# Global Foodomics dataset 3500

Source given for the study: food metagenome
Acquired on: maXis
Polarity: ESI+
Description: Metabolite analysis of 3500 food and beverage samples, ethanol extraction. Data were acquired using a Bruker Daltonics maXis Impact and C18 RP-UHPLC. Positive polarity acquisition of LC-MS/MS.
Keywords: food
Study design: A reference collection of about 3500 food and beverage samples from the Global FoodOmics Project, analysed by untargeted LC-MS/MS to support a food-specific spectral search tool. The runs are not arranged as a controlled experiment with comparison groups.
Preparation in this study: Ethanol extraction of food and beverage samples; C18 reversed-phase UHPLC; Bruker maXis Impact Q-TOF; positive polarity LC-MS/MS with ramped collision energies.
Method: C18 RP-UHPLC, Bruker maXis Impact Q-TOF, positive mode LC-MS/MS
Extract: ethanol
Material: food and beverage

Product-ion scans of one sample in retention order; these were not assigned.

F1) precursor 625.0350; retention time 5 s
393.9706 2
475.9939 3
477.9890 4
540.0056 11
558.0153 4
622.0288 100
623.0318 17

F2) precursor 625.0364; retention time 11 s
393.9704 3
475.9932 3
477.9898 5
540.0055 12
558.0151 4
622.0289 100
623.0319 18

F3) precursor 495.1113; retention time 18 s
136.0603 5
138.0545 11
198.0523 5
263.0446 5
275.0642 5
303.0543 9
335.0990 7
495.1106 100

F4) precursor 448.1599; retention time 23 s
215.0947 20
216.0963 4
274.1076 100
275.1106 17
402.1556 61
403.1589 13
404.1617 3
430.1522 4
448.1605 71

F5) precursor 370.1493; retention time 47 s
119.0499 7
147.0449 100
148.0486 13
163.0394 10
192.0878 71
193.0856 5
208.0967 9
216.0648 5
238.0927 22
368.1384 8

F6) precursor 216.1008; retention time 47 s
121.0639 14
144.0801 6
145.0875 5
146.0621 5
174.0928 7
199.0607 9
200.0333 13
201.0428 100
202.0452 7
216.1009 9

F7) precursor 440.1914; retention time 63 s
104.1078 3
110.0728 6
135.0453 6
145.0295 4
156.0762 6
163.0393 100
164.0413 5
201.0810 4
381.1198 3
440.1926 35

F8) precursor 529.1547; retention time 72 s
107.0482 4
135.0455 14
145.0296 9
163.0389 100
164.0424 11
197.1290 5
337.0927 10

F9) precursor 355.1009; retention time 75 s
95.0533 6
123.0453 15
135.0435 15
145.0275 18
163.0385 100
164.0416 12
165.0511 13
297.1219 5
353.1386 6

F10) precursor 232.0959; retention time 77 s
134.0595 13
136.0662 6
158.0954 8
160.0748 7
176.0723 8
176.1077 11
189.0798 8
204.1010 11
214.0875 6
232.0975 100

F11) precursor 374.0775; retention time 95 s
117.0344 9
135.0440 14
145.0275 11
161.0134 9
163.0388 100
164.0435 11
231.0208 9
249.0282 20
267.0391 18
273.0290 14

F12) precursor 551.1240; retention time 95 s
135.0436 6
138.0668 5
145.0298 3
163.0391 100
164.0423 9
195.0871 65
196.0889 4
197.1284 21
411.0574 6
429.0734 3

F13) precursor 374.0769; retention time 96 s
135.0447 29
145.0274 22
163.0396 100
164.0419 12
185.0125 15
203.0228 10
215.0539 13
231.0189 11
249.0289 28
267.0396 39

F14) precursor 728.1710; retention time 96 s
163.0392 39
164.0415 4
215.0512 9
355.1047 2
359.0719 4
374.0754 9
377.0844 100
378.0882 14
405.0710 3
429.0704 4

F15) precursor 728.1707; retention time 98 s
163.0395 35
197.0430 3
197.1301 3
215.0523 16
283.0620 3
359.0685 4
374.0757 4
377.0841 100
378.0897 16
429.0643 3

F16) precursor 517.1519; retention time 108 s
85.0296 5
135.0433 13
145.0278 9
163.0394 100
164.0433 9
167.0817 44
177.0526 5
245.0965 9
273.1248 7
283.0594 6

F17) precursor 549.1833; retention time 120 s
138.0659 6
163.0391 24
164.0415 3
195.0878 100
196.0905 11

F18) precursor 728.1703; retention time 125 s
163.0389 36
164.0430 3
215.0544 3
355.1023 3
374.0770 6
377.0844 100
378.0877 14
411.0578 2
429.0706 3
585.1121 4

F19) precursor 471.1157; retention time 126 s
135.0442 21
145.0279 12
163.0396 100
164.0445 13
195.0888 30
249.0267 9
273.0262 19
315.0616 7
411.0635 11
429.0734 15

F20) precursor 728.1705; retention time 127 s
163.0391 37
164.0421 4
215.0524 3
355.1009 4
359.0742 3
374.0772 8
377.0847 100
378.0885 11
429.0710 3
585.1108 4

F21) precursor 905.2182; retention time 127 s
163.0393 100
164.0433 10
195.0879 43
374.0771 65
551.1237 49
551.6251 25
552.1252 16
585.1128 17
747.1438 27
748.1489 10

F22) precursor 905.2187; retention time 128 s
163.0395 100
164.0416 8
195.0879 46
374.0769 53
551.1257 33
551.6265 27
552.1287 9
585.1143 19
747.1439 20
748.1418 8

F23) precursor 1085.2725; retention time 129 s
163.0389 22
374.0766 21
377.0847 100
378.0870 18
379.0904 3
551.1230 22
551.6254 13
552.1250 5
585.1152 4
747.1432 6

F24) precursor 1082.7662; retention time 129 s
163.0392 19
374.0759 22
375.0793 4
377.0856 100
378.0894 14
551.1240 19
551.6265 13
552.1263 4
585.1102 4
747.1458 6

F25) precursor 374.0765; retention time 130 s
117.0359 8
135.0434 18
145.0295 16
163.0394 100
164.0415 11
195.0887 27
215.0527 8
231.0168 9
255.0143 8
273.0278 20

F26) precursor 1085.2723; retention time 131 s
163.0384 23
374.0763 10
377.0841 100
378.0870 16
379.0907 4
551.1241 11
551.6293 7
585.1129 3
731.1791 4
747.1469 8

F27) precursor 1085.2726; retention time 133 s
163.0387 19
164.0420 3
374.0786 3
377.0847 100
378.0890 17
379.0905 3
747.1447 8
748.1441 3

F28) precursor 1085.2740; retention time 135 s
163.0390 18
177.0538 2
374.0759 3
377.0849 100
378.0883 19
379.0891 3
747.1407 7
748.1489 2

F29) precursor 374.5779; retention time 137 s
89.0386 6
117.0330 13
124.9905 7
135.0437 21
145.0283 18
163.0391 100
164.0408 9
237.0054 10
255.0172 16
273.0289 20

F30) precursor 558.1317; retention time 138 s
135.0458 12
145.0287 35
163.0385 100
177.0548 51
178.0608 9
195.0877 17
255.0190 7
411.0540 8
429.0746 23
443.0877 10
